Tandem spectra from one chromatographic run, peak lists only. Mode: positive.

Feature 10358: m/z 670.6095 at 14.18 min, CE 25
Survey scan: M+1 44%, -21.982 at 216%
Major, > 20 %: [670.609]

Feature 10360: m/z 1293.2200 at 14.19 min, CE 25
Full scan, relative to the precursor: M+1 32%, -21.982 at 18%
Major, > 20 %: [644.594 / 645.597 / 670.609 / 671.614]
Minor, ≤ 20 %: [184.073]

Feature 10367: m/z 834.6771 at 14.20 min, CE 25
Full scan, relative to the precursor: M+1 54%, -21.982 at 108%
Major, > 20 %: [834.677]

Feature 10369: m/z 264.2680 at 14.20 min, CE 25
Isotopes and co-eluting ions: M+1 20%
Major, > 20 %: [264.268]
Minor, ≤ 20 %: [82.066]

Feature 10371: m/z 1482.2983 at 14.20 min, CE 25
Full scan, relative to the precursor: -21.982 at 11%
Major, > 20 %: [834.677]

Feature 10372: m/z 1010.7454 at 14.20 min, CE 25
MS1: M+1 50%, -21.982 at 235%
Major, > 20 %: [1010.744]
Minor, ≤ 20 %: [848.692]

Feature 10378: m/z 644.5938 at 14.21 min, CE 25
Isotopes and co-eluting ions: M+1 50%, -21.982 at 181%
Major, > 20 %: [644.594]

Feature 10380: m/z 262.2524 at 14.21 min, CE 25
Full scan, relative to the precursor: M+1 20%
Major, > 20 %: [262.252]
Minor, ≤ 20 %: [82.065]

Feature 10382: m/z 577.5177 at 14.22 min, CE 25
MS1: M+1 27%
Major, > 20 %: [577.516]
Minor, ≤ 20 %: [81.070 / 83.086 / 85.102 / 93.070 / 95.086 / 97.101 / 107.086 / 109.101 / 111.117 / 121.101 / 123.117 / 135.117 / 137.132 / 149.132 / 239.237 / 247.242 / 265.252]

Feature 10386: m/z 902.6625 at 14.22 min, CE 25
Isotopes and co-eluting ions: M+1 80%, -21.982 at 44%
Major, > 20 %: [834.678 / 902.676]
Minor, ≤ 20 %: [86.097 / 146.982 / 165.001 / 184.073 / 557.348 / 603.535 / 719.630 / 843.622 / 856.649]

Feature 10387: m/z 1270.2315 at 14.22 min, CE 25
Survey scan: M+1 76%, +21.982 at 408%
Major, > 20 %: [236.237 / 262.253 / 264.268 / 604.603 / 630.617]
Minor, ≤ 20 %: [86.097 / 184.073 / 250.252 / 252.268 / 254.248 / 280.263 / 282.280 / 574.587 / 586.587 / 612.609 / 645.591 / 646.597 / 647.604]

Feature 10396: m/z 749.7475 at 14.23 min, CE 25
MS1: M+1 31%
Major, > 20 %: [102.128 / 184.073]
Minor, ≤ 20 %: [185.076 / 186.077 / 262.252]

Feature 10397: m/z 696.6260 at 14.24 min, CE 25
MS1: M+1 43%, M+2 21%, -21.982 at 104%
Major, > 20 %: [696.625]
Minor, ≤ 20 %: [678.677]

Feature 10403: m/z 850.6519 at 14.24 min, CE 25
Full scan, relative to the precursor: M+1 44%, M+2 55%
Major, > 20 %: [850.652]
Minor, ≤ 20 %: [86.097 / 95.086 / 146.981 / 164.008 / 184.073 / 279.269 / 492.373 / 551.501 / 577.519 / 645.617 / 667.600 / 709.609 / 782.562 / 791.591]

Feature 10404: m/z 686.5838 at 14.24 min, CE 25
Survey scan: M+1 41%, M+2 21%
Major, > 20 %: [686.581]
Minor, ≤ 20 %: [239.093 / 240.095 / 241.093 / 292.298 / 299.059 / 320.329 / 355.066 / 357.068 / 359.029 / 360.025 / 361.025 / 429.086 / 430.088 / 431.086 / 645.597 / 650.637 / 668.640]

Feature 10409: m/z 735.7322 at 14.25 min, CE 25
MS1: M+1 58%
Major, > 20 %: [88.112 / 184.073]
Minor, ≤ 20 %: [185.077 / 262.252]

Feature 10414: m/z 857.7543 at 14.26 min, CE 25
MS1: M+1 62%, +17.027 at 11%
Major, > 20 %: [184.073 / 264.268]
Minor, ≤ 20 %: [86.097 / 185.077 / 186.077 / 252.268 / 282.279 / 614.622 / 632.632 / 794.686 / 798.604]

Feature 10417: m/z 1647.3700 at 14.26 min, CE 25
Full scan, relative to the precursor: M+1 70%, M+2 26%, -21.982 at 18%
Major, > 20 %: [834.678 / 835.681]
Minor, ≤ 20 %: [184.073]

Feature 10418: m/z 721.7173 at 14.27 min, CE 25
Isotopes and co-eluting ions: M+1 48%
Major, > 20 %: [184.073 / 262.252 / 630.616]
Minor, ≤ 20 %: [146.981 / 185.077 / 250.254 / 264.268 / 280.262]

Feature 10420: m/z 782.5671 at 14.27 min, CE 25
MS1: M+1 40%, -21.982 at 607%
Major, > 20 %: [86.097 / 146.982 / 184.073 / 577.518 / 599.500 / 723.491 / 782.561]
Minor, ≤ 20 %: [467.251 / 658.636]

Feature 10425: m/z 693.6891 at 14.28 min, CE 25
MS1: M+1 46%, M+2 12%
Major, > 20 %: [262.252 / 630.617]
Minor, ≤ 20 %: [184.073 / 250.253 / 263.256 / 264.269 / 280.263 / 612.607 / 613.612 / 631.620]

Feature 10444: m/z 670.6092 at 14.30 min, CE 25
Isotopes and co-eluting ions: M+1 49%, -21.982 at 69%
Major, > 20 %: [670.609]

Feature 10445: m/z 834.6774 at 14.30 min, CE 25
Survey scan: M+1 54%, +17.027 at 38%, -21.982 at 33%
Major, > 20 %: [834.677]
Minor, ≤ 20 %: [184.073]

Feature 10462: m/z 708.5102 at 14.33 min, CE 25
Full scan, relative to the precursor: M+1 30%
Major, > 20 %: [184.073 / 495.264 / 551.327 / 607.389 / 663.451]
Minor, ≤ 20 %: [95.085 / 185.076 / 186.076 / 262.252 / 409.328 / 411.347 / 439.201 / 491.412 / 519.438 / 575.506 / 607.276]

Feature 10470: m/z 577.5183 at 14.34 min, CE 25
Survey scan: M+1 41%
Major, > 20 %: [577.516]
Minor, ≤ 20 %: [81.070 / 83.086 / 85.102 / 95.086 / 97.101 / 109.101 / 111.117 / 121.101 / 123.117 / 135.117 / 137.132 / 149.133 / 151.148 / 239.094 / 239.237 / 247.241 / 265.252]

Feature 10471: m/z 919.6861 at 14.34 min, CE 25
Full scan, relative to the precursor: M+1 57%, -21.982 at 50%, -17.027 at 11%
Major, > 20 %: [668.630 / 792.620 / 851.693 / 919.676]
Minor, ≤ 20 %: [86.097 / 146.982 / 184.073 / 274.028 / 292.040 / 638.625 / 736.628 / 832.588 / 860.618]

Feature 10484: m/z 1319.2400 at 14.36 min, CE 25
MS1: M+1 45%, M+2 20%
Major, > 20 %: [670.609 / 671.613]

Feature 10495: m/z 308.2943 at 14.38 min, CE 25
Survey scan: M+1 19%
Major, > 20 %: [308.294]
Minor, ≤ 20 %: [90.977 / 273.185 / 290.213 / 291.194]

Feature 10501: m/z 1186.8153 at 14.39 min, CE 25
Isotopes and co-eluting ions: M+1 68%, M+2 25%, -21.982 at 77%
Major, > 20 %: [1186.813]
Minor, ≤ 20 %: [1024.761]

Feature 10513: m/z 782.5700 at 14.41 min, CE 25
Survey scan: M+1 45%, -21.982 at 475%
Major, > 20 %: [86.097 / 146.981 / 184.073 / 577.517 / 599.499 / 723.491 / 782.564]
Minor, ≤ 20 %: [95.086 / 467.253 / 658.641]

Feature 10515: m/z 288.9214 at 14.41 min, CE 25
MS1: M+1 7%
Major, > 20 %: [90.977 / 220.934]

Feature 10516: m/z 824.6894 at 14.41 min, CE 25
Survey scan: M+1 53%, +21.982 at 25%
Major, > 20 %: [184.073]
Minor, ≤ 20 %: [86.097 / 146.982 / 164.008 / 264.268 / 641.601 / 644.633 / 683.594 / 765.584]

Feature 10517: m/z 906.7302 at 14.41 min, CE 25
Major, > 20 %: [184.073]
Minor, ≤ 20 %: [86.097 / 91.058 / 146.981 / 167.055 / 225.043 / 239.094 / 299.061 / 355.069 / 359.028 / 429.088 / 655.618 / 723.625 / 779.612 / 838.685 / 847.619]

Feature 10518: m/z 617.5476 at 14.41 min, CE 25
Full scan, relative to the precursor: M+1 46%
Major, > 20 %: [617.545]
Minor, ≤ 20 %: [81.071 / 83.086 / 95.086 / 109.101 / 135.116 / 153.127 / 214.141 / 214.159 / 251.259 / 252.267 / 253.272 / 264.266 / 266.280 / 267.288 / 279.326 / 301.851 / 353.052]

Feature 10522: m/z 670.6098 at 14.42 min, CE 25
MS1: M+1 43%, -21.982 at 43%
Major, > 20 %: [670.609]

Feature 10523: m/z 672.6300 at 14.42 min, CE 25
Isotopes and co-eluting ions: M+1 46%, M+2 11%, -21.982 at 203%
Major, > 20 %: [672.624]

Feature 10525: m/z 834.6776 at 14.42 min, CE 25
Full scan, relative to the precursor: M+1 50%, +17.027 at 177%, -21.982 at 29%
Major, > 20 %: [834.677]
Minor, ≤ 20 %: [184.073 / 747.487]

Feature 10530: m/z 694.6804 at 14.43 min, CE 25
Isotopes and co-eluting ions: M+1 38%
Major, > 20 %: [632.632 / 650.641]
Minor, ≤ 20 %: [146.982 / 184.073 / 262.253 / 263.257 / 266.284 / 284.293 / 302.304 / 614.622 / 631.620 / 676.652]

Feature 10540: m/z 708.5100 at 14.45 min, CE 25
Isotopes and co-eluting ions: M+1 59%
Major, > 20 %: [495.265 / 551.327 / 607.390 / 663.452]
Minor, ≤ 20 %: [81.071 / 95.086 / 184.073 / 185.077 / 369.352 / 409.332 / 411.349 / 422.329 / 439.206 / 491.408 / 519.440 / 575.497 / 603.534]

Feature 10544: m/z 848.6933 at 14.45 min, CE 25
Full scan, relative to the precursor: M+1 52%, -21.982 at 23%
Major, > 20 %: [848.692]
Minor, ≤ 20 %: [184.073]

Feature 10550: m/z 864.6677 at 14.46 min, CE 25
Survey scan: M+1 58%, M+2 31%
Major, > 20 %: [864.672]
Minor, ≤ 20 %: [86.097 / 146.981 / 164.008 / 184.073 / 681.635 / 723.621 / 805.612]

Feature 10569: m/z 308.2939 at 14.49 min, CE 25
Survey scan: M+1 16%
Major, > 20 %: [308.294]
Minor, ≤ 20 %: [90.977 / 291.195]

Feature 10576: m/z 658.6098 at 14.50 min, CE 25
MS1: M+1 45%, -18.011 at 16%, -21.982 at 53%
Major, > 20 %: [658.609]

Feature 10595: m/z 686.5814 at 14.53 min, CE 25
Major, > 20 %: [239.096 / 292.300 / 317.210 / 359.028 / 361.026 / 431.087]

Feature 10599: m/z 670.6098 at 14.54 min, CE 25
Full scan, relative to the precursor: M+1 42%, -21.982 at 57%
Major, > 20 %: [670.609]
Minor, ≤ 20 %: [652.653]

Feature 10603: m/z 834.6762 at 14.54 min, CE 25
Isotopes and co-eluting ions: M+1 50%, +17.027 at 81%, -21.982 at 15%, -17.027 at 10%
Major, > 20 %: [834.677]
Minor, ≤ 20 %: [86.097 / 120.966 / 146.982 / 164.008 / 184.073 / 185.077 / 186.077 / 278.284 / 292.299 / 306.314 / 654.647 / 747.490 / 791.590]

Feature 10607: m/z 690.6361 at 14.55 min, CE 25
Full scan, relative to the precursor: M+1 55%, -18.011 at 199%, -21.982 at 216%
Major, > 20 %: [690.635]
Minor, ≤ 20 %: [184.073]

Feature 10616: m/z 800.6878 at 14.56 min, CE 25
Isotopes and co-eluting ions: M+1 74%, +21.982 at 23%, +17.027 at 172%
Major, > 20 %: [184.073]
Minor, ≤ 20 %: [800.683]

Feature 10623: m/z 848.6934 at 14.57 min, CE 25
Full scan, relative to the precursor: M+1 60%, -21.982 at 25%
Major, > 20 %: [848.692]
Minor, ≤ 20 %: [184.073]

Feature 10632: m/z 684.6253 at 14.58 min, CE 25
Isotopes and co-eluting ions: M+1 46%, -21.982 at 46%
Major, > 20 %: [684.625]

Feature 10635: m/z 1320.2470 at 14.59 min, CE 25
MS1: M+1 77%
Major, > 20 %: [658.609 / 684.625]

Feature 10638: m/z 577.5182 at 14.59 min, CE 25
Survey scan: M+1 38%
Major, > 20 %: [577.516]
Minor, ≤ 20 %: [81.070 / 83.086 / 85.102 / 95.086 / 97.101 / 109.101 / 111.117 / 121.101 / 123.117 / 135.117 / 137.132 / 149.132 / 151.148 / 165.163 / 239.237 / 247.242 / 265.251]

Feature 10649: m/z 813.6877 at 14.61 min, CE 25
Major, > 20 %: [184.073]
Minor, ≤ 20 %: [86.097]

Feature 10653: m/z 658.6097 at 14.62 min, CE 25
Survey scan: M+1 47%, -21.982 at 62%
Major, > 20 %: [658.609]

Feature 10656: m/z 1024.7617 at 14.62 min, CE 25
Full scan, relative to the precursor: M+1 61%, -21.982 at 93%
Major, > 20 %: [1024.760]
Minor, ≤ 20 %: [862.710]

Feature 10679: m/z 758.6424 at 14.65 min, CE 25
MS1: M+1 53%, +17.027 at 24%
Major, > 20 %: [184.073]
Minor, ≤ 20 %: [299.061 / 369.351]

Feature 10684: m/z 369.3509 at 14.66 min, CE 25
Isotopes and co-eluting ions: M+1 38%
Major, > 20 %: [369.349]
Minor, ≤ 20 %: [81.070 / 83.086 / 95.086 / 97.102 / 109.101 / 123.117 / 135.117 / 147.117 / 149.132 / 161.132 / 175.148 / 189.164 / 203.179 / 215.179 / 243.210 / 259.242 / 287.272]

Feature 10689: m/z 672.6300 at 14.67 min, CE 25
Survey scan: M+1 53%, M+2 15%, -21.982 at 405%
Major, > 20 %: [672.625]

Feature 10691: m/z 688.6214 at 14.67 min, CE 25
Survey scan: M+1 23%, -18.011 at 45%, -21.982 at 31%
Major, > 20 %: [688.620]
Minor, ≤ 20 %: [133.086]

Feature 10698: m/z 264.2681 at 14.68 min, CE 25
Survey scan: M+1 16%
Major, > 20 %: [264.268]
Minor, ≤ 20 %: [82.066]

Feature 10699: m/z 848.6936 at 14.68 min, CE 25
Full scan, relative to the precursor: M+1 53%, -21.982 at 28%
Major, > 20 %: [848.692]
Minor, ≤ 20 %: [184.073 / 185.077]

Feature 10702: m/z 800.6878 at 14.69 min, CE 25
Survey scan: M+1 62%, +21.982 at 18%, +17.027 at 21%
Major, > 20 %: [184.073]
Minor, ≤ 20 %: [800.688]

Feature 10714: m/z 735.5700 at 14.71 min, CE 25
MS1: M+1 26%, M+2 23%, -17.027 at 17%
Major, > 20 %: [184.073 / 367.224 / 735.566]
Minor, ≤ 20 %: [185.076 / 186.078 / 349.213 / 369.352]

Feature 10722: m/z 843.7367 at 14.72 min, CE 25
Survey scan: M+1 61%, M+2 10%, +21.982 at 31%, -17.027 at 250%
Major, > 20 %: [184.073]
Minor, ≤ 20 %: [86.097]

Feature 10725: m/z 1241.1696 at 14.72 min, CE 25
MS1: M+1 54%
Major, > 20 %: [658.610]
Minor, ≤ 20 %: [146.981]

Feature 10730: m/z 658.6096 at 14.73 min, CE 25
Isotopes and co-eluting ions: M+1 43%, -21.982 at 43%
Major, > 20 %: [658.609]

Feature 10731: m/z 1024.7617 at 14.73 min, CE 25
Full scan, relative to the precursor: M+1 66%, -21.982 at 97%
Major, > 20 %: [1024.760]
Minor, ≤ 20 %: [862.711]

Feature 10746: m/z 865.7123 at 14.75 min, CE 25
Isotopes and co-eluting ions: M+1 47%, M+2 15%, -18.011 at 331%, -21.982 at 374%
Major, > 20 %: [682.646 / 806.638 / 865.709]
Minor, ≤ 20 %: [86.096 / 146.981]

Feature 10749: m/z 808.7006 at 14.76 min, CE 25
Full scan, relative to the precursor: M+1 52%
Major, > 20 %: [146.982 / 184.073 / 264.268 / 278.284 / 625.514]
Minor, ≤ 20 %: [86.097 / 164.008 / 252.268 / 282.278 / 292.300 / 603.533 / 628.638 / 630.653 / 646.649 / 684.651 / 749.507 / 765.575 / 808.704]

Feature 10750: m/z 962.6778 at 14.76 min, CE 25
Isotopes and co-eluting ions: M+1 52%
Major, > 20 %: [146.982 / 711.625 / 835.617 / 894.690]
Minor, ≤ 20 %: [86.097 / 184.073 / 689.645]

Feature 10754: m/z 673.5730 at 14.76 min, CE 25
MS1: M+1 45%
Major, > 20 %: [673.569]
Minor, ≤ 20 %: [313.273 / 605.543]

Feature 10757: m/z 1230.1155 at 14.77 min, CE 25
Major, > 20 %: [605.547 / 647.557]

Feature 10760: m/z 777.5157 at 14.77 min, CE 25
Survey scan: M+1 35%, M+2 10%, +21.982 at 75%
Major, > 20 %: [184.073 / 363.286 / 391.212 / 647.558 / 731.510]
Minor, ≤ 20 %: [89.060 / 146.982 / 185.076 / 386.275 / 391.156 / 409.222 / 411.249 / 432.239 / 451.270 / 455.217 / 465.250 / 653.607]

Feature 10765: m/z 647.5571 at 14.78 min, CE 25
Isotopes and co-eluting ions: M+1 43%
Major, > 20 %: [647.557]
Minor, ≤ 20 %: [213.769]

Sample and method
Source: Homo sapiens
MS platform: ABI Sciex 6600 TripleTOF
This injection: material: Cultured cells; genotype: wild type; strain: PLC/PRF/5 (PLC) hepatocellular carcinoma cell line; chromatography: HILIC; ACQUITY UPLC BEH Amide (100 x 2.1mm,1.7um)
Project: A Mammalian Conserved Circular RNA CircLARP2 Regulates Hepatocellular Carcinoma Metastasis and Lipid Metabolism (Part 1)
